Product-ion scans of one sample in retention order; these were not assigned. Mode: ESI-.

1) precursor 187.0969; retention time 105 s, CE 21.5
strong (>30%): 125.0958 187.0969
weak (<5%): 59.0122 69.9883 69.9926 126.0991 141.1277 142.8970 143.1066 159.8921

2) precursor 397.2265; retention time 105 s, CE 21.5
strong (>30%): 163.0325 397.2277
medium (5-30%): 147.0553
weak (<5%): 162.0244 295.1271 311.1227

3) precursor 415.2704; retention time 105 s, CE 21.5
strong (>30%): 102.0544 163.0324 194.0150 196.0099
medium (5-30%): 75.0071 112.9838 130.0524 146.0473 195.0183 282.0165

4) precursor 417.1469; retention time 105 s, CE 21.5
strong (>30%): 112.9842
medium (5-30%): 68.9942 70.8941 246.9632
weak (<5%): 78.9844

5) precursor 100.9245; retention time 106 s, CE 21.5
strong (>30%): 100.9321
medium (5-30%): 99.9243 100.9247
weak (<5%): 100.9656

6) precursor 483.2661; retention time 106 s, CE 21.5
strong (>30%): 163.0325 351.1967 483.2621
medium (5-30%): 112.9842 131.0602 158.9742 162.0245
weak (<5%): 115.9192 165.0287 465.2214

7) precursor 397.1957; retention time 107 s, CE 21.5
strong (>30%): 163.0325
medium (5-30%): 147.0553 162.0245 295.1273
weak (<5%): 247.0908 311.1215

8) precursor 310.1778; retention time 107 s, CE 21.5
strong (>30%): 310.1776
medium (5-30%): 266.2209
weak (<5%): 265.2169 282.1158 292.2021

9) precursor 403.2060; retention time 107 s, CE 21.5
strong (>30%): 163.0326 403.2054
medium (5-30%): 115.9191 162.0244 246.9642
weak (<5%): 147.0556 357.1627

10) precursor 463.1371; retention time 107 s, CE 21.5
strong (>30%): 163.0325
medium (5-30%): 158.9744 191.0278
weak (<5%): 115.9193 299.1215

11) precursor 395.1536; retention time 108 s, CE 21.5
strong (>30%): 163.0325 335.1656 377.1424 395.1500
medium (5-30%): 99.0073 100.9318 115.9194 116.9271 334.1674 391.1216

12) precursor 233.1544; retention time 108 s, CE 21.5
strong (>30%): 233.1544
weak (<5%): 163.0322

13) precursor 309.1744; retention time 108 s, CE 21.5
strong (>30%): 309.1743
medium (5-30%): 265.2173
weak (<5%): 291.1967

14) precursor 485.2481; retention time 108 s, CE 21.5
strong (>30%): 163.0325 485.2475
medium (5-30%): 53.9176 467.2371
weak (<5%): 337.1847 451.2593

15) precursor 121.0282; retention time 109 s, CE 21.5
strong (>30%): 121.0282
weak (<5%): 68.0018 88.8668 94.0284 108.0206

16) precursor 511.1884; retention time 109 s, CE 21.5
strong (>30%): 112.9842
medium (5-30%): 68.9942 163.0323

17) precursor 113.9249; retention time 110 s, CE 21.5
strong (>30%): 113.9249
medium (5-30%): 68.9942 69.9976 97.9297

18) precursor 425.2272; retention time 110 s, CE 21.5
strong (>30%): 163.0325
medium (5-30%): 425.2268

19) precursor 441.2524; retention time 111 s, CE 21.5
strong (>30%): 441.2532
medium (5-30%): 163.0325
weak (<5%): 99.9245 115.9195 144.9223 165.0284 293.1787 335.1464 378.1450 396.1549

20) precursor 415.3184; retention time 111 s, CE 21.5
strong (>30%): 194.0148 195.0182 196.0097
medium (5-30%): 102.0545 130.0523 146.0473 163.0326
weak (<5%): 112.9842 131.0549 147.0511

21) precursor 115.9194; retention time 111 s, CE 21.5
strong (>30%): 115.9194
medium (5-30%): 99.9243
weak (<5%): 70.9127 100.9247

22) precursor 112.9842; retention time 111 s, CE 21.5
strong (>30%): 68.9942
medium (5-30%): 112.9842

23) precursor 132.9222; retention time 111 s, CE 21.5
strong (>30%): 115.9194
medium (5-30%): 100.9322 132.9222
weak (<5%): 116.9193

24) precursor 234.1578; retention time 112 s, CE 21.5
strong (>30%): 234.1579
weak (<5%): 111.9193 133.0872 164.0363

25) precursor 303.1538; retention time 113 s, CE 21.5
strong (>30%): 163.0325 275.1589 303.1537
medium (5-30%): 147.0553 162.0245
weak (<5%): 241.1711

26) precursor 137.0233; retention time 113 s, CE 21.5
strong (>30%): 93.0331 137.0232
weak (<5%): 108.0202

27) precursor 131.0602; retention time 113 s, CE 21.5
strong (>30%): 131.0603
medium (5-30%): 69.0190 69.0232 85.0644 87.0436 99.9243 113.9249
weak (<5%): 66.8879 98.9375 113.0235

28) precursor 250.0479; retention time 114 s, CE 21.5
strong (>30%): 250.0477
medium (5-30%): 57.9742 162.0246 204.1237
weak (<5%): 57.0114 129.0186 177.1219 204.9809

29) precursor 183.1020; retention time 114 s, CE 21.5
strong (>30%): 112.9842 139.1116
medium (5-30%): 68.9942 138.8689 139.0752 139.9063 167.9877 183.1018
weak (<5%): 125.8911 137.8910

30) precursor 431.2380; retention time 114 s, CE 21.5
strong (>30%): 431.2377
medium (5-30%): 112.9842 163.0326
weak (<5%): 68.9943 148.0951 162.0257 170.8740 293.1812 317.1314 333.1278

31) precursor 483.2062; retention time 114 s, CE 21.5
strong (>30%): 163.0325 351.1967
medium (5-30%): 115.9194 131.0601 158.9746
weak (<5%): 112.9843 385.1600 465.2211

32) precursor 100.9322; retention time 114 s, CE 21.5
strong (>30%): 100.9322
medium (5-30%): 99.9243 100.9247
weak (<5%): 100.9664

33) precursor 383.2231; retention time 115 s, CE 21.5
strong (>30%): 383.2231
weak (<5%): 70.9654 163.0327

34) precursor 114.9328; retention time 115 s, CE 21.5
strong (>30%): 99.9243 114.9327
medium (5-30%): 68.9942 97.9297

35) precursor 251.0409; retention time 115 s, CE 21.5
strong (>30%): 129.0181
medium (5-30%): 57.0331 83.0486 85.0280 99.0073 111.0075 112.9841 173.0078 207.1378 219.0135

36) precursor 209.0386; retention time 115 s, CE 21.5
strong (>30%): 69.0728 179.0276 209.0385
medium (5-30%): 178.0196
weak (<5%): 164.8942 165.0912 180.0300

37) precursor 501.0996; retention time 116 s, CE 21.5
strong (>30%): 131.0602 163.0325 337.0589
medium (5-30%): 112.9842 373.1593

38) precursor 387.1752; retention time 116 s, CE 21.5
strong (>30%): 163.0325 387.1746
medium (5-30%): 283.1274 327.1175 341.2125 343.1872

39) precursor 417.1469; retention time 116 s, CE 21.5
strong (>30%): 112.9842
medium (5-30%): 68.9942 69.9903
weak (<5%): 69.9945 163.0321

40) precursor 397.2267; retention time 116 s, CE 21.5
strong (>30%): 163.0325 397.2286
medium (5-30%): 147.0553 295.1276
weak (<5%): 101.0594 162.0248 247.0907 311.1229

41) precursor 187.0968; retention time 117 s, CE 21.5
strong (>30%): 125.0958 187.0968
weak (<5%): 70.8924 70.8967 99.9244 113.9249 143.8979 158.8919 159.8929 169.0861

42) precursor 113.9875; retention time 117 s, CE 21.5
strong (>30%): 68.9942 69.9976 97.9298
medium (5-30%): 113.9876

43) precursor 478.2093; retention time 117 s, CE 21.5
strong (>30%): 165.9781
medium (5-30%): 150.0010 163.0325 171.1024
weak (<5%): 253.2178

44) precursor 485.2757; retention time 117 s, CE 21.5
strong (>30%): 163.0325
medium (5-30%): 53.9180 337.1845 467.2371
weak (<5%): 451.2601

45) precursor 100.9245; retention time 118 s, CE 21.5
strong (>30%): 100.9322
medium (5-30%): 99.9243 100.9247
weak (<5%): 100.9638

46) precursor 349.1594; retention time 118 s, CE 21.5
strong (>30%): 163.0324 165.9783 166.9809 303.1536
medium (5-30%): 60.0871 156.9295 207.7664 243.1885 260.2541

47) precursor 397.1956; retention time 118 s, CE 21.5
strong (>30%): 163.0326
medium (5-30%): 147.0554 162.0246 295.1278 311.1218
weak (<5%): 101.0592 247.0913

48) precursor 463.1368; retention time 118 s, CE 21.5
strong (>30%): 163.0325
medium (5-30%): 158.9745
weak (<5%): 115.9194

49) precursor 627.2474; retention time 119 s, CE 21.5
strong (>30%): 163.0325
medium (5-30%): 463.2054 627.2473

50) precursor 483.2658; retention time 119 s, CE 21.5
strong (>30%): 131.0600 163.0325 351.1967 483.2653
medium (5-30%): 112.9842 115.9192 158.9744 162.0246 385.1588 465.2215

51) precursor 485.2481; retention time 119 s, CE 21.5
strong (>30%): 163.0325 485.2444
medium (5-30%): 53.9179 467.2371
weak (<5%): 337.1849 451.2607

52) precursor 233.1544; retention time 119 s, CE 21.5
strong (>30%): 233.1543
weak (<5%): 83.0487 111.0075 129.0178 163.0324 169.0842

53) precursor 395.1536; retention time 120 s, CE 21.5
strong (>30%): 377.1424 395.1526
medium (5-30%): 100.9322 115.9194 116.9271 163.0327 391.1218
weak (<5%): 99.9244 359.1310 373.1117

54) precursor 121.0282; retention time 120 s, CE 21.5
strong (>30%): 121.0282
weak (<5%): 65.9238 78.8851 94.0284 104.0136

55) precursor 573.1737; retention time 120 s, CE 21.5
strong (>30%): 115.9194 158.9744 163.0326
medium (5-30%): 100.9321 112.9844 164.0351 165.9781
weak (<5%): 125.8923 205.1910 308.3118

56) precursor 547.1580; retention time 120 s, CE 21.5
strong (>30%): 115.9192 158.9745 163.0325
medium (5-30%): 100.9324 112.9844 277.2173
weak (<5%): 278.2206 508.3859

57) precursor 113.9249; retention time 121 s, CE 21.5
strong (>30%): 113.9249
medium (5-30%): 68.9942 69.9976 97.9299
weak (<5%): 59.0487

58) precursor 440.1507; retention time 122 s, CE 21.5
strong (>30%): 99.9243 115.9194 144.9222 163.0325 377.1423 395.1535
medium (5-30%): 100.9323 164.0356 334.1665 360.1393

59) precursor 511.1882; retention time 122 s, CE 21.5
strong (>30%): 112.9842
medium (5-30%): 68.9942 163.0325

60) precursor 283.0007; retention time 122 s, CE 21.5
strong (>30%): 283.0006
weak (<5%): 61.9058 168.0827 205.9794

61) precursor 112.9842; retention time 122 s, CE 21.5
strong (>30%): 68.9943
medium (5-30%): 112.9843

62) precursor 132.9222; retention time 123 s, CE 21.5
strong (>30%): 115.9194
medium (5-30%): 100.9322 132.9222
weak (<5%): 116.9195

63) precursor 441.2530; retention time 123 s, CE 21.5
strong (>30%): 441.2534
medium (5-30%): 396.1554
weak (<5%): 99.9244 100.9244 112.9840 115.9195 144.9222 163.0323 293.1791 378.1450

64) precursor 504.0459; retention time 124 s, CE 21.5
strong (>30%): 163.0326 279.2330
medium (5-30%): 131.0602 165.9782 337.0592
weak (<5%): 150.0006 351.1969

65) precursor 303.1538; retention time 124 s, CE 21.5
strong (>30%): 163.0325 275.1589 303.1538
medium (5-30%): 147.0553 162.0245
weak (<5%): 69.0209 241.1706

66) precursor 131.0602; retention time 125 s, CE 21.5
strong (>30%): 113.9249 131.0603
medium (5-30%): 87.0438 99.9242
weak (<5%): 50.0668 85.0644 98.9378 128.0950

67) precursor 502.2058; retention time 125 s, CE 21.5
strong (>30%): 150.0008 163.0325 351.1967
medium (5-30%): 112.9842 131.0603 164.0360 338.0621
weak (<5%): 132.0634 337.0602

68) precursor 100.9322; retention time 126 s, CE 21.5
strong (>30%): 100.9322
medium (5-30%): 99.9244 100.9247
weak (<5%): 100.9012 100.9666

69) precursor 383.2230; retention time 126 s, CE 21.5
strong (>30%): 383.2231
weak (<5%): 70.9676 163.0320 164.0207 177.0922

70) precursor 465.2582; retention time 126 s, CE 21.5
strong (>30%): 163.0325

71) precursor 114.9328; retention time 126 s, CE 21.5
strong (>30%): 99.9244 114.9327
medium (5-30%): 68.9943 69.0939 97.9302
weak (<5%): 69.0898 71.0488

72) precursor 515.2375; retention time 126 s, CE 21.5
strong (>30%): 163.0325 351.1968
medium (5-30%): 367.2276
weak (<5%): 147.0554 357.1646

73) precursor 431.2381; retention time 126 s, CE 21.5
strong (>30%): 431.2377
medium (5-30%): 112.9843 163.0325
weak (<5%): 68.9942 89.0226 185.1175 220.2259

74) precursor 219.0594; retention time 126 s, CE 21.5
strong (>30%): 219.0594
medium (5-30%): 99.0073 129.0180 162.0245 163.0323
weak (<5%): 57.0330 111.0072 147.0549 159.8931 187.8880

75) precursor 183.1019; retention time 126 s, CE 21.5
strong (>30%): 112.9843 139.1116
medium (5-30%): 68.9943 116.9273 125.8908 136.8936 137.8907 138.8691 167.9882 183.1015

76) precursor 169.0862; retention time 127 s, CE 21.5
strong (>30%): 125.0959 169.0858
medium (5-30%): 70.0555 70.0597 71.0487 97.0642 125.0594
weak (<5%): 108.8839 134.8936 139.1518

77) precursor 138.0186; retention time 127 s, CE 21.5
strong (>30%): 138.0184
medium (5-30%): 94.0364 108.0206
weak (<5%): 93.0945 111.0075

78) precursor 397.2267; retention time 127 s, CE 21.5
strong (>30%): 397.2267
medium (5-30%): 163.0326
weak (<5%): 69.9933 99.9242 147.0555 162.0247 295.1273 379.1499

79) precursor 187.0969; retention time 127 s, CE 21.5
strong (>30%): 125.0959 187.0969
medium (5-30%): 69.0726 159.8927
weak (<5%): 113.9249 115.9193 142.8968 143.1070 143.8979 158.8922

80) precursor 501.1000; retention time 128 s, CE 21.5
strong (>30%): 131.0601 163.0325
medium (5-30%): 112.9842 201.1125 337.0588
weak (<5%): 70.8966

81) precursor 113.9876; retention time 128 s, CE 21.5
strong (>30%): 68.9943 69.9976 97.9299
medium (5-30%): 113.9878

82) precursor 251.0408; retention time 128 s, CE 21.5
strong (>30%): 129.0182
medium (5-30%): 72.9363 83.0494 85.0279 99.0070 111.0071 112.9846 152.8436 173.0083 207.1388

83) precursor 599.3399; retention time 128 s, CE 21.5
strong (>30%): 131.0602
medium (5-30%): 112.9842
weak (<5%): 163.0327 467.2706 485.2468 599.3390

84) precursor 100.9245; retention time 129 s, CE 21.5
strong (>30%): 100.9246
medium (5-30%): 69.1000

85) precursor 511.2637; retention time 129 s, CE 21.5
strong (>30%): 69.0018 112.9842 163.0326
medium (5-30%): 165.9778 465.2589
weak (<5%): 293.8751 351.7802 449.0504

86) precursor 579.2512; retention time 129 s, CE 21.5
strong (>30%): 112.9842
medium (5-30%): 68.9942 163.0323

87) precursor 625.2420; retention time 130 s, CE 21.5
strong (>30%): 115.9195 158.9745 163.0326
medium (5-30%): 100.9321 461.1890

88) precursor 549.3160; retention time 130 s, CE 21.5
strong (>30%): 163.0325
medium (5-30%): 549.3153
weak (<5%): 70.9135

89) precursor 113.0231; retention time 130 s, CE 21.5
strong (>30%): 68.9943

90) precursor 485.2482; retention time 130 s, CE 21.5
strong (>30%): 163.0326 485.2526
medium (5-30%): 53.9176 112.9840 467.2366
weak (<5%): 53.9210 147.0552 321.2066 337.1843

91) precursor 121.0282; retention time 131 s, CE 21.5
strong (>30%): 121.0282
medium (5-30%): 70.1308
weak (<5%): 52.8814 66.5387 71.3618 94.0284 101.5093

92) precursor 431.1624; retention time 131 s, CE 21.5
strong (>30%): 112.9842 163.0326
medium (5-30%): 68.9942

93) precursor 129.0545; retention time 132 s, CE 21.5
strong (>30%): 85.0282 99.9245 129.0546
medium (5-30%): 57.0328 81.0593 84.9836 101.0231 120.1584

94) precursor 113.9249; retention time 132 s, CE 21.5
strong (>30%): 113.9249
medium (5-30%): 68.9942 69.9976 97.9299
weak (<5%): 71.0682 71.0722 98.1201 111.1423

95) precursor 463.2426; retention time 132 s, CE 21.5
strong (>30%): 163.0325

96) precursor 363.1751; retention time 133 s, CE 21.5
strong (>30%): 317.1689
medium (5-30%): 53.0218 163.0321 202.9281 260.2666 288.8727 289.1766 300.8756 344.8640

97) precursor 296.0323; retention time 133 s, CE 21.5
strong (>30%): 296.0323
medium (5-30%): 171.1016 277.2174 278.2202
weak (<5%): 172.1046 195.1382 196.1406 239.0705 251.2011 252.2048

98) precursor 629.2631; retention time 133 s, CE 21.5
strong (>30%): 163.0325
medium (5-30%): 465.2220 629.2647
weak (<5%): 112.9845 162.0250

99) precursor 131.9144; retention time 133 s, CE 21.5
strong (>30%): 115.9193
medium (5-30%): 69.0093 69.0136 99.9244 100.9323

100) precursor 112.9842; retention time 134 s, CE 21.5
strong (>30%): 68.9943
medium (5-30%): 112.9843

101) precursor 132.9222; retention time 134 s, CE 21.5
strong (>30%): 115.9194
medium (5-30%): 100.9321 116.9196 132.9223

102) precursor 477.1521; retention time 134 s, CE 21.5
strong (>30%): 279.2329 280.2364
medium (5-30%): 115.9194 158.9744 163.0326
weak (<5%): 196.0366 214.0482

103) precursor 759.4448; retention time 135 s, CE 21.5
strong (>30%): 293.1794

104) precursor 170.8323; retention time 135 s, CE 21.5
strong (>30%): 127.0752 170.8321
medium (5-30%): 93.0844 127.1114

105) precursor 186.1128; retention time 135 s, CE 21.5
strong (>30%): 125.0958 186.1127
weak (<5%): 158.8926

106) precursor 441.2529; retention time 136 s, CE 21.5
strong (>30%): 441.2531
weak (<5%): 112.9842 163.0327 165.0282 293.1787 395.2242 396.1543

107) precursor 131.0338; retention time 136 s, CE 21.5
strong (>30%): 99.9244 113.9248
medium (5-30%): 71.0312 71.0354 85.0645 87.0437 98.9377 131.0340
weak (<5%): 113.0234

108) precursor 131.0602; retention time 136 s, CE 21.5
strong (>30%): 131.0603
medium (5-30%): 87.0437 99.9241 113.9249
weak (<5%): 85.0645 98.9375

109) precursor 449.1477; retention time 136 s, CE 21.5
strong (>30%): 163.0325
medium (5-30%): 68.9668 68.9710

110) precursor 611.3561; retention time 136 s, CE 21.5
strong (>30%): 293.1795
medium (5-30%): 163.0322
weak (<5%): 112.9842 115.9194 158.9741 293.2131

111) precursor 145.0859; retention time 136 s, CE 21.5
strong (>30%): 100.9322 115.9194
medium (5-30%): 99.9243 101.9323 116.9195 145.0855
weak (<5%): 99.0801 101.0594 116.9274

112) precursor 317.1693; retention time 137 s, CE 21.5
strong (>30%): 163.0325 289.1745 317.1693
medium (5-30%): 147.0553 162.0245
weak (<5%): 255.1861

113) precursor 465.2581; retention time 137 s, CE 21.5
strong (>30%): 163.0325

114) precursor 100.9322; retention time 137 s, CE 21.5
strong (>30%): 100.9321
medium (5-30%): 99.9243 100.9246
weak (<5%): 100.8974 100.9635

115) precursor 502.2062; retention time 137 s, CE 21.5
strong (>30%): 150.0008 351.1967
medium (5-30%): 163.0325

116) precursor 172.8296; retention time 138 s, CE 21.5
strong (>30%): 111.0801 172.8298
medium (5-30%): 57.0330 59.0123 71.0123 99.0073 99.9245 100.9322 115.9195 116.9273

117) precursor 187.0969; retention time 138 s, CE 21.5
strong (>30%): 125.0959 187.0969
medium (5-30%): 69.9912
weak (<5%): 99.9243 113.9248 115.9194 126.0994 143.8975 158.8921 159.8929

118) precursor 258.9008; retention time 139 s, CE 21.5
strong (>30%): 200.8582
weak (<5%): 99.9241

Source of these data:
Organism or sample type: Solanum lycopersicum
Acquired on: Thermo Q Exactive Plus Orbitrap
Study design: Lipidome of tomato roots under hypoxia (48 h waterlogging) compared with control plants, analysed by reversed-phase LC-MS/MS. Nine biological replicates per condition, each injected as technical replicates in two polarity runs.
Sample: material: roots; strain: Moneymaker; treatment: control (no waterlogging); extract: isopropanol/chloroform/methanol lipid extraction; method: C30 reversed phase, negative mode
Study: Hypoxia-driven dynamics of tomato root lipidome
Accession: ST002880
